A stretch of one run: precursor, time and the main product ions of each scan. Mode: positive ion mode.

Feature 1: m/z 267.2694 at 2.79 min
267.2668  999
164.9525  567
98.9849  554
155.0469  309
149.0267  295
211.1111  193
249.1948  191
237.1419  168
184.1810  148
192.9642  134
206.9766  122
184.1135  115
80.9697  114
184.1432  82
152.1056  60
237.1653  56
59.0647  56
119.0899  53
191.1088  50
166.0857  47
151.0274  45
133.1060  42

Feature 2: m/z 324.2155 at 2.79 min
324.2187  999
149.0230  468
279.1577  394
205.0872  156
283.2833  87
306.2812  39
295.1625  37
289.1736  32
307.2226  27
306.3215  27
306.3326  27
266.2842  25
307.2943  22
289.2000  21
282.1719  21
271.2011  20
251.1454  20
110.0548  20
246.0005  19
109.0964  19
279.0823  19
57.0724  19

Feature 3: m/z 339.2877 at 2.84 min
339.2886  999
59.0620  100
256.9587  98
321.2802  97
158.9932  89
227.0849  61
219.0186  60
321.3035  49
95.0869  40
256.9789  38
219.0883  35
256.9435  33
256.0829  33
119.0840  30
149.0308  25
98.9810  20
55.0603  20
114.9608  7
67.0547  6
57.0719  5

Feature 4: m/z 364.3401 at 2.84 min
347.3121  999
151.0964  179
89.0611  67
133.0914  56

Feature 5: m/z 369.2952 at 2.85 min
369.2959  999
88.1135  110
266.9811  54
311.3174  44
309.2016  44
286.8971  42
59.0633  32
256.3010  26
352.2693  15
164.9529  11

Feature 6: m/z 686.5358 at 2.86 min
686.5401  999
391.2744  231
391.3007  124
149.0194  123
256.3066  86
669.4838  85
296.3003  51
177.1116  48
343.0020  44
379.2889  35
296.2797  31
279.1536  24
669.5032  23
167.0277  23
89.0614  23
265.1687  19
429.0772  12
330.2858  11
301.1267  10

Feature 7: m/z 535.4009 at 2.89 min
257.3021  999
256.2991  952
535.3998  87

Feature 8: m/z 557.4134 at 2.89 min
557.4208  999
358.0698  384
373.1037  367
257.3007  194
374.0963  170
356.0674  152
357.0760  144
548.9093  121
540.2612  120
540.4124  120
372.1138  111
453.1977  110
372.0948  108
540.1476  107
256.2987  92
283.0478  92
282.0532  92
374.1116  89
540.4247  87
372.2308  78
224.0629  78
223.0596  69

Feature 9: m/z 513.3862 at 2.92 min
513.3860  999
504.8755  330
240.2294  197
453.2091  143
496.3598  66
256.3007  63
133.0896  46
477.2451  43
257.3049  42
328.2021  42
384.2396  39
392.7477  33
478.2910  22
453.1575  21
89.0671  20
221.1371  18
309.1987  17
71.0865  17
149.0694  16
177.1105  15

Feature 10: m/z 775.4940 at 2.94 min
775.4919  999
766.9895  886
247.2041  60

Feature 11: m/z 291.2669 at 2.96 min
291.2673  999
273.2528  179
93.0701  79
173.1358  71
135.1214  32

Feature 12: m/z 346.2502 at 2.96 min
311.1993  999
346.2454  971
329.0141  715
98.9844  712
329.0032  606
329.0869  433
199.1653  421
174.9953  355
250.9933  354
244.9181  280
329.2678  162
141.0949  142
329.2870  108
297.2385  103
286.1667  101
217.0325  88
199.1278  84
311.2941  79
88.1114  56
297.1691  51
242.9561  46

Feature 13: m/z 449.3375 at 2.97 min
449.3330  999
59.0620  456
431.3528  44
88.1150  30

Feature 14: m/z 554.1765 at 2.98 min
371.1001  999
355.0676  402
554.1807  309
223.0612  211
281.0485  169
537.4314  98
519.1400  87
266.9967  85
207.0296  85
537.1646  66
297.0824  65
537.1351  58
445.1121  53

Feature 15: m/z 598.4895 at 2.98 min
598.4815  999
581.4621  551
256.2955  401
358.2799  37
358.3361  37
242.2537  30

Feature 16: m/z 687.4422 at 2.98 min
687.4407  999
678.9266  909
408.2986  111
291.2342  101
685.3044  85
615.8514  81
409.3096  74
221.1729  67
391.2826  65
679.4412  64
251.1822  48
392.2872  48
222.1762  43

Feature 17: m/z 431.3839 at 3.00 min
431.3827  999
149.1306  68
244.1834  58
228.1879  56
244.1959  39
107.0859  13
59.0683  10
59.0585  10

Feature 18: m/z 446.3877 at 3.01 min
446.3860  999
59.0621  183
405.3129  87
429.2623  79
429.3442  79
282.2716  64
313.2851  51
428.3484  30
60.0708  22
60.0897  15
125.0571  11
113.0560  10
60.0645  7

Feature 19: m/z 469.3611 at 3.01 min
460.8506  999
409.2629  649
133.0875  296
59.0704  234
89.0582  208
409.0117  195
313.2964  114
199.1201  91
284.1779  54

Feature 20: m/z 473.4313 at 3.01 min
473.4285  999
88.1128  904
301.1498  71
88.0784  38

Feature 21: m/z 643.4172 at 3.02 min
634.9011  999
643.4189  910
256.3014  199
257.3037  192
563.3093  57
291.2357  55
571.8174  54
365.1268  49
635.3893  40

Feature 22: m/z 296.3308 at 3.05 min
149.0228  999
296.3298  291
279.1581  236
205.0851  193

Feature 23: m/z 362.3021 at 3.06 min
362.3042  999
327.2901  759
345.2901  395
327.2566  388
253.2556  310
283.2564  145
345.2643  138
309.2496  101
109.1003  84
345.3168  64
327.2194  62
309.2581  60
214.9799  50
99.0800  46
97.1023  45
344.3045  42
327.1875  41
302.1350  40
277.2289  38
277.2154  37
84.0852  31
81.0775  31

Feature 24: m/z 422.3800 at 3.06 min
405.3599  999
405.2593  585
59.0633  186
195.1189  180
296.3375  167
149.0205  158
89.0585  107
387.3213  64
167.0367  42

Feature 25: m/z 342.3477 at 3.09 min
301.1393  999
324.3644  169
59.0629  122
325.3057  59

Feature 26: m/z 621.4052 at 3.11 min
621.3995  999
612.8927  941
343.3745  131
613.3983  95
342.3744  77
549.8207  54
165.0913  44
541.2566  39

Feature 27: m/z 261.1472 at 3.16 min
98.9777  999
201.0748  694
141.0033  623
158.9920  441
99.9758  350
163.1036  268
143.0932  251
140.0005  248
105.0724  215
261.1447  170
99.9715  140

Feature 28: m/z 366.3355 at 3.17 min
88.1129  999
366.3372  242
306.3168  125

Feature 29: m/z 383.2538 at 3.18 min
383.2558  999
323.2263  348
301.1387  292
365.3289  38
309.2116  36
81.0736  25
324.2253  18

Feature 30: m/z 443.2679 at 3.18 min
443.2657  999
309.2094  896
323.2259  322
383.2503  234

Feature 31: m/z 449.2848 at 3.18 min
367.2827  999
449.2823  490
389.2641  275
59.0627  196
104.9939  77

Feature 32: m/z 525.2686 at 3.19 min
465.2509  999
405.2320  196
391.2166  70
212.9978  52

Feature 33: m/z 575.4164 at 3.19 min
279.1596  999
280.1648  837
149.0239  723
205.0842  539
206.0874  282
150.0244  169
296.1890  42

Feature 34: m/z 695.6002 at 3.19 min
351.3079  999
695.6026  541
580.5403  141

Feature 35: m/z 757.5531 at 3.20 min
413.2676  999
367.2711  55

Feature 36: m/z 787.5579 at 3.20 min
787.5624  999
443.2672  673
727.5410  315
309.2078  164
635.4940  75
653.5030  65
383.2421  62
401.2539  45

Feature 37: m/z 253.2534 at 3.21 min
81.0687  999
235.2097  851
69.0728  692
109.1028  579
67.0554  568
236.1755  533
55.0604  515
123.1152  462
95.0856  406
57.0707  314
236.1599  213
211.1540  202

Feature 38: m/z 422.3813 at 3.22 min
405.3556  999
422.3863  328
195.1201  112
387.3304  75
310.2107  74
177.1158  67
405.2661  51
149.0195  41
251.0592  40

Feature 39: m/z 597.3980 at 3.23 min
219.1744  999
597.3992  923
580.3862  152

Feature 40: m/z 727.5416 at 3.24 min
667.5153  999
443.2657  177
309.2115  123
383.2463  73
668.5305  49

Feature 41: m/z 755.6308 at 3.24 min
755.6226  999
411.2620  223
411.2389  171
329.2314  103
329.2516  50
409.1553  38
59.0634  36
365.1314  18

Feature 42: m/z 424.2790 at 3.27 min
323.2253  999
424.2824  763
237.1482  342
383.2484  177
140.1424  153
266.1483  77
141.1466  66
58.0676  60
364.2517  56
341.2375  55
407.3440  51
309.2126  40

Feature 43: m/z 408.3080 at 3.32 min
149.0229  999
408.3058  794
391.2851  715
250.1790  642
221.1751  592
266.1718  186
167.0333  166
279.1614  148
362.2965  120
81.0184  100
220.1672  73
206.1488  70
178.1205  61
222.1816  60
248.1638  51
192.1337  47
249.1724  46
261.1479  44
294.1679  43

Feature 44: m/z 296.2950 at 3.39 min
149.0228  999
296.2937  266
279.1590  235
205.0849  205

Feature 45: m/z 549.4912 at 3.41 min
271.3172  999
270.3155  858
489.2437  71
540.9041  44

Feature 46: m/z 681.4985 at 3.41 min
681.4936  999
664.4379  118
672.9826  104
398.3040  61
397.3084  45
133.0881  28
679.3329  27
177.1083  22
397.2715  20
608.3954  15
85.1022  14
385.3642  12
672.9605  8
341.3431  8
89.0566  6
664.3972  5

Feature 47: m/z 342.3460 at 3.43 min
301.1392  999
284.2962  317
59.0624  158
324.3229  57
282.3145  42

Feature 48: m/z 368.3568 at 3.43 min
368.3536  999
88.1136  147
308.3275  105
89.1144  102
308.3428  82
350.3740  70
323.3078  59
59.0659  36
85.0645  35
90.1207  27
350.3429  26
322.3051  25
281.1118  24
114.0929  20
102.0894  19
310.3526  17
101.0602  14
340.3651  9

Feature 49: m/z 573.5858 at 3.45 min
290.3015  999
573.5902  811
300.2859  72
289.3031  42

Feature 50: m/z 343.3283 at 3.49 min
284.2946  999
302.1450  640
298.3130  491
301.1416  122
59.0612  80
285.2966  75
163.0735  67
326.3098  62
60.0632  44

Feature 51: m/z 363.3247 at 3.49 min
363.3229  999
251.1960  263
149.0237  117
346.3055  107
251.0449  85
328.2445  74
209.1476  71
328.2906  61
254.2495  55
265.1359  37
242.9732  32
175.1155  21
204.9359  19
280.9194  19
259.0370  15
328.2684  14
328.3052  14
346.2747  13
306.3059  12
303.0956  12
233.1175  11

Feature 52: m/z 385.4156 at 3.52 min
88.1126  999
385.4152  511
298.3096  218
368.3582  48

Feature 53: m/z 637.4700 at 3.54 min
637.4644  999
340.3570  217
628.9515  145
298.3064  41
177.1096  25
133.0847  24
619.4047  18
282.3128  18
620.4439  16
221.1361  15
89.0604  13
635.4239  11

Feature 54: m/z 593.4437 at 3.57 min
593.4427  999
296.3310  827
284.2932  244
584.9304  185
310.3105  180
298.3111  124
458.7853  47

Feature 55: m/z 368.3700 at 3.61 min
368.3662  999
59.0632  548
350.3493  137
89.1169  100
88.1149  86
310.3118  70
323.3110  66
71.0615  64
351.3239  46
351.2617  38
81.0768  33
293.3144  28

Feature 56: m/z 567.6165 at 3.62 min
298.3108  999
270.3133  684
567.6207  396
270.2809  276
284.2910  70

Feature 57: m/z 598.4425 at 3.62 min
301.1407  999
598.4373  308
299.3203  59
301.3197  48

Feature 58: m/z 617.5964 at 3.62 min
320.2923  999
617.5961  526
319.2870  41

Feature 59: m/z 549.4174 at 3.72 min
549.4143  999
489.2479  276
317.1062  178
271.3202  169
489.2723  137
133.0844  94
270.3103  84
540.9108  77
540.8907  63
487.0226  40
270.2848  30
503.3056  27
279.1498  20
124.0825  13
341.3474  11

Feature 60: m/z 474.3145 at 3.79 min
457.2853  999
401.2224  620
345.1624  144
474.3134  113
289.0958  47

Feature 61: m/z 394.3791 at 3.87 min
394.3797  999
59.0607  486
151.0270  464
149.0223  323
150.0258  261
152.0306  203
377.2737  146
377.2531  77
281.1669  68
169.0369  63
168.0340  63
127.0853  46
177.1217  43
57.0723  37
114.1320  35
114.0634  26
113.1382  26

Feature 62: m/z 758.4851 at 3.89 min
758.4827  999
184.0770  84
59.0620  58
741.4217  41
741.5677  41
740.5130  31
368.3586  29
368.3992  29
184.0670  26
59.0707  15

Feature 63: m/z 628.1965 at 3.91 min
371.1001  999
628.1963  819
355.0690  753
445.1186  266
223.0630  199
266.9986  170
341.0198  163
281.0508  153
429.0889  131
593.1507  73
297.0828  65
207.0329  57

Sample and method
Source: Mus musculus
Material: dorsal root ganglia
Treatment: high-fat diet
Strain: C57BL/6
Time: 16 weeks of age
Dataset: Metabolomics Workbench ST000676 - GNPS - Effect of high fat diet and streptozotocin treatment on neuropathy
